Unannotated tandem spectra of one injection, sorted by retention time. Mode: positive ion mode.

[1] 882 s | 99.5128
	{74.9384, 3%}
	{78.9974, 4%}
	{83.0504, 2%}
	{87.0050, 7%}
	{88.0047, 44%}
	{89.0026, 17%}
	{90.0009, 3%}
	{92.9480, 3%}
	{93.8949, 3%}
	{93.9389, 2%}
	{95.9970, 3%}
	{96.0144, 3%}
	{97.0098, 100%}
	{98.0067, 20%}

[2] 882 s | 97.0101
	{85.0126, 16%}
	{87.0027, 100%}
	{89.9532, 19%}

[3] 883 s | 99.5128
	{77.9982, 2%}
	{79.0007, 3%}
	{79.0202, 3%}
	{80.0957, 3%}
	{83.9980, 2%}
	{87.0054, 50%}
	{88.0049, 46%}
	{89.0150, 3%}
	{89.0262, 3%}
	{92.0685, 3%}
	{92.9509, 4%}
	{95.9891, 3%}
	{96.0095, 51%}
	{97.0098, 100%}
	{98.0072, 10%}

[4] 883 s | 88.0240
	{77.0035, 21%}
	{78.0011, 74%}
	{79.0013, 29%}
	{83.0001, 24%}
	{85.0078, 26%}
	{85.9706, 30%}
	{86.0064, 100%}

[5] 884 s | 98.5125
	{78.0001, 3%}
	{85.9962, 2%}
	{86.0068, 3%}
	{87.0051, 100%}
	{88.0073, 8%}
	{88.0214, 4%}
	{88.0890, 2%}
	{90.0026, 2%}
	{90.9485, 7%}
	{95.0115, 4%}
	{96.0098, 73%}
	{97.0099, 16%}

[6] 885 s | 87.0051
	{84.0201, 100%}
	{87.0051, 84%}

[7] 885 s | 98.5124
	{77.9994, 10%}
	{86.0070, 14%}
	{87.0051, 100%}
	{88.0051, 5%}
	{88.9533, 2%}
	{90.9484, 9%}
	{95.0122, 9%}
	{96.0098, 92%}
	{97.0096, 7%}

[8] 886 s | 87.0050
	{75.0118, 30%}
	{77.0036, 78%}
	{81.9987, 41%}
	{87.0048, 100%}

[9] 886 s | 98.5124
	{78.0000, 12%}
	{86.0073, 7%}
	{87.0049, 100%}
	{88.0032, 5%}
	{90.9472, 7%}
	{95.0128, 15%}
	{96.0094, 78%}
	{97.0093, 6%}

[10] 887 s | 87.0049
	{77.0018, 76%}
	{77.9996, 100%}
	{80.0712, 41%}

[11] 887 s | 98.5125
	{78.0002, 5%}
	{86.0077, 4%}
	{87.0050, 100%}
	{90.9471, 2%}
	{95.0142, 5%}
	{96.0100, 80%}
	{97.0090, 6%}

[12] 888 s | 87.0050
	{77.0021, 42%}
	{78.0009, 16%}
	{84.0136, 15%}
	{87.0064, 100%}

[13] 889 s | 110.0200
	{77.9997, 10%}
	{86.0074, 8%}
	{87.0051, 100%}
	{95.0119, 4%}
	{96.0099, 71%}
	{97.0101, 4%}
	{98.0146, 11%}
	{99.0136, 35%}
	{99.9468, 4%}
	{105.0145, 6%}
	{108.0184, 4%}
	{110.0199, 3%}

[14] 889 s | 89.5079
	{78.0002, 10%}
	{86.0077, 11%}
	{87.0051, 100%}
	{88.0049, 3%}

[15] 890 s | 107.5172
	{77.0030, 9%}
	{81.9972, 5%}
	{86.0080, 100%}
	{87.0044, 14%}
	{87.0837, 2%}
	{87.1050, 4%}
	{88.9519, 12%}
	{93.0215, 40%}
	{93.1285, 3%}
	{95.0121, 63%}
	{95.1219, 3%}
	{97.9516, 9%}
	{98.0188, 3%}
	{99.0126, 4%}
	{102.0258, 7%}
	{104.0183, 5%}
	{105.0155, 5%}

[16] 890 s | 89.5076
	{78.0004, 7%}
	{86.0073, 9%}
	{87.0051, 100%}
	{88.0064, 2%}

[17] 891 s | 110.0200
	{78.0008, 10%}
	{86.0081, 8%}
	{87.0051, 100%}
	{90.9490, 2%}
	{95.0114, 3%}
	{96.0100, 59%}
	{97.0097, 4%}
	{98.0146, 10%}
	{99.0138, 34%}
	{99.9477, 4%}
	{105.0154, 5%}
	{108.0179, 5%}

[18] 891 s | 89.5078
	{78.0003, 6%}
	{86.0072, 6%}
	{87.0051, 100%}

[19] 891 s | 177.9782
	{88.9680, 12%}
	{96.9345, 14%}
	{97.9918, 19%}
	{103.9550, 19%}
	{107.9536, 30%}
	{113.9611, 17%}
	{119.0468, 26%}
	{128.9501, 16%}
	{131.0015, 100%}
	{132.0050, 20%}
	{134.9949, 15%}
	{135.9219, 18%}
	{137.9562, 22%}
	{137.9915, 22%}
	{141.9608, 39%}
	{141.9856, 19%}
	{146.9747, 30%}
	{149.0115, 53%}
	{152.9770, 29%}
	{153.9321, 21%}
	{154.9546, 9%}
	{154.9718, 33%}
	{155.9759, 43%}
	{162.9687, 22%}
	{164.8911, 19%}
	{164.9842, 17%}
	{167.0190, 25%}
	{167.9780, 22%}
	{177.9758, 31%}

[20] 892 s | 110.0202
	{78.0002, 12%}
	{82.9979, 2%}
	{86.0069, 5%}
	{87.0050, 100%}
	{95.0130, 5%}
	{96.0098, 59%}
	{97.0096, 2%}
	{98.0151, 10%}
	{99.0137, 32%}
	{99.9491, 3%}
	{105.0143, 8%}
	{108.0185, 4%}
	{110.0207, 2%}

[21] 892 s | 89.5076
	{78.0007, 7%}
	{86.0077, 11%}
	{87.0051, 100%}

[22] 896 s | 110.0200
	{77.0030, 2%}
	{78.0008, 9%}
	{86.0067, 7%}
	{87.0048, 100%}
	{88.0044, 5%}
	{90.0078, 2%}
	{95.0116, 5%}
	{96.0095, 77%}
	{97.0100, 5%}
	{98.0136, 8%}
	{99.0134, 44%}
	{99.9483, 3%}
	{105.0155, 7%}
	{106.0136, 4%}
	{110.0194, 5%}

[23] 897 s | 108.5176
	{78.0008, 10%}
	{86.0070, 4%}
	{87.0053, 100%}
	{88.0047, 3%}
	{90.9479, 5%}
	{93.0218, 3%}
	{95.0135, 7%}
	{96.0098, 48%}
	{97.0099, 6%}
	{99.0124, 2%}
	{99.9484, 18%}
	{100.9432, 2%}
	{105.0141, 6%}
	{106.0163, 4%}

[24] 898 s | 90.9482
	{78.0003, 6%}
	{81.9398, 3%}
	{87.0051, 100%}
	{88.0071, 3%}
	{88.0221, 3%}
	{89.0042, 6%}
	{90.9481, 16%}

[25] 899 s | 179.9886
	{84.9604, 6%}
	{85.9396, 6%}
	{89.9441, 9%}
	{95.9720, 13%}
	{96.9755, 8%}
	{97.9368, 6%}
	{97.9684, 100%}
	{98.9787, 8%}
	{105.0706, 6%}
	{111.0839, 8%}
	{113.9633, 76%}
	{115.9791, 23%}
	{123.1142, 7%}
	{123.9712, 5%}
	{125.9628, 11%}
	{127.9861, 10%}
	{128.9677, 6%}
	{129.9774, 19%}
	{130.0619, 7%}
	{131.9731, 37%}
	{134.9947, 6%}
	{136.9541, 6%}
	{137.9627, 5%}
	{138.0627, 6%}
	{139.9585, 7%}
	{140.9669, 5%}
	{141.9592, 63%}
	{142.0043, 5%}
	{147.9604, 7%}
	{149.9876, 9%}
	{155.9733, 14%}
	{157.9829, 11%}
	{159.9680, 77%}
	{175.9777, 7%}
	{178.0134, 7%}
	{178.1244, 15%}

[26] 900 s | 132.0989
	{78.9970, 6%}
	{82.9338, 9%}
	{84.0137, 7%}
	{86.0653, 11%}
	{86.0971, 100%}
	{88.0035, 15%}
	{88.9515, 13%}
	{89.0018, 7%}
	{90.9025, 13%}
	{90.9482, 26%}
	{92.9470, 14%}
	{95.0243, 6%}
	{97.0119, 26%}
	{98.0196, 8%}
	{99.0020, 7%}
	{99.0199, 6%}
	{100.9440, 13%}
	{102.9498, 9%}
	{103.0683, 9%}
	{104.0075, 6%}
	{106.0147, 26%}
	{108.0129, 7%}
	{108.0354, 7%}
	{108.9614, 12%}
	{110.9113, 6%}
	{111.9696, 6%}
	{113.9628, 83%}
	{114.9651, 10%}
	{115.9661, 16%}
	{116.0714, 7%}
	{116.9720, 16%}
	{117.9645, 9%}
	{119.9707, 6%}
	{121.9455, 8%}
	{122.0216, 9%}
	{132.1024, 14%}

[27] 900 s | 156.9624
	{74.9391, 12%}
	{86.9452, 15%}
	{88.9700, 13%}
	{89.9383, 15%}
	{90.9474, 70%}
	{97.9702, 49%}
	{98.9489, 10%}
	{99.9476, 10%}
	{106.9918, 22%}
	{107.9480, 19%}
	{108.9612, 11%}
	{109.9868, 13%}
	{111.9270, 17%}
	{111.9550, 13%}
	{111.9829, 22%}
	{112.9757, 9%}
	{113.0338, 9%}
	{113.9643, 59%}
	{114.0383, 13%}
	{114.9739, 11%}
	{115.9744, 24%}
	{116.9701, 12%}
	{117.9337, 31%}
	{124.9959, 15%}
	{125.9607, 20%}
	{126.9733, 22%}
	{128.9501, 100%}
	{131.9736, 73%}
	{132.9569, 48%}
	{133.9479, 12%}
	{133.9906, 11%}
	{134.9703, 18%}
	{135.9482, 37%}
	{146.9597, 55%}
	{150.9678, 76%}
	{153.9563, 41%}

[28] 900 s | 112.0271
	{78.0000, 7%}
	{87.0052, 100%}
	{88.0061, 7%}
	{90.9490, 13%}
	{96.0103, 48%}
	{97.0109, 23%}
	{98.0075, 4%}
	{99.0117, 3%}
	{99.9486, 25%}
	{100.9439, 4%}
	{105.0152, 4%}
	{106.0154, 18%}
	{107.0133, 3%}
	{108.9579, 2%}
	{109.9421, 3%}

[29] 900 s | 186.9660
	{84.9599, 20%}
	{98.9753, 21%}
	{105.9350, 37%}
	{107.9505, 17%}
	{113.9628, 21%}
	{114.9710, 25%}
	{116.9702, 86%}
	{117.9348, 14%}
	{117.9806, 45%}
	{118.9435, 33%}
	{118.9644, 14%}
	{118.9837, 13%}
	{119.9786, 15%}
	{128.9493, 37%}
	{131.9719, 22%}
	{132.9209, 10%}
	{132.9787, 18%}
	{135.9925, 18%}
	{136.9510, 14%}
	{143.9610, 18%}
	{144.9206, 15%}
	{145.9288, 49%}
	{145.9502, 14%}
	{146.9588, 17%}
	{153.9564, 26%}
	{161.9688, 20%}
	{162.0083, 13%}
	{163.0836, 12%}
	{163.9393, 86%}
	{164.9878, 42%}
	{166.1272, 11%}
	{179.9521, 10%}
	{181.9504, 100%}
	{182.9560, 29%}
	{184.9284, 13%}
	{184.9494, 13%}

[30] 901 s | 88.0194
	{77.9997, 54%}
	{81.9339, 13%}
	{83.0018, 16%}
	{84.0181, 22%}
	{86.0057, 100%}
	{86.0996, 16%}

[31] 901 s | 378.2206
	{91.0528, 12%}
	{111.9461, 11%}
	{123.1151, 11%}
	{126.9459, 10%}
	{127.9902, 11%}
	{146.9852, 11%}
	{152.9661, 22%}
	{165.0040, 15%}
	{165.9663, 11%}
	{195.0081, 12%}
	{199.0084, 10%}
	{201.0368, 13%}
	{205.0282, 10%}
	{220.9905, 11%}
	{255.0813, 14%}
	{265.9061, 13%}
	{284.1160, 11%}
	{316.3865, 14%}
	{319.8306, 10%}
	{326.7559, 14%}
	{327.0636, 16%}
	{329.8753, 21%}
	{329.9225, 10%}
	{333.1685, 10%}
	{334.1561, 31%}
	{335.1677, 70%}
	{337.1530, 15%}
	{337.1847, 21%}
	{337.2260, 12%}
	{338.1571, 12%}
	{339.2200, 11%}
	{352.1830, 13%}
	{355.1882, 100%}
	{356.1977, 18%}
	{356.2256, 14%}
	{358.9309, 12%}

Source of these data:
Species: Mus musculus
Mass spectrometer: maXis
Preparation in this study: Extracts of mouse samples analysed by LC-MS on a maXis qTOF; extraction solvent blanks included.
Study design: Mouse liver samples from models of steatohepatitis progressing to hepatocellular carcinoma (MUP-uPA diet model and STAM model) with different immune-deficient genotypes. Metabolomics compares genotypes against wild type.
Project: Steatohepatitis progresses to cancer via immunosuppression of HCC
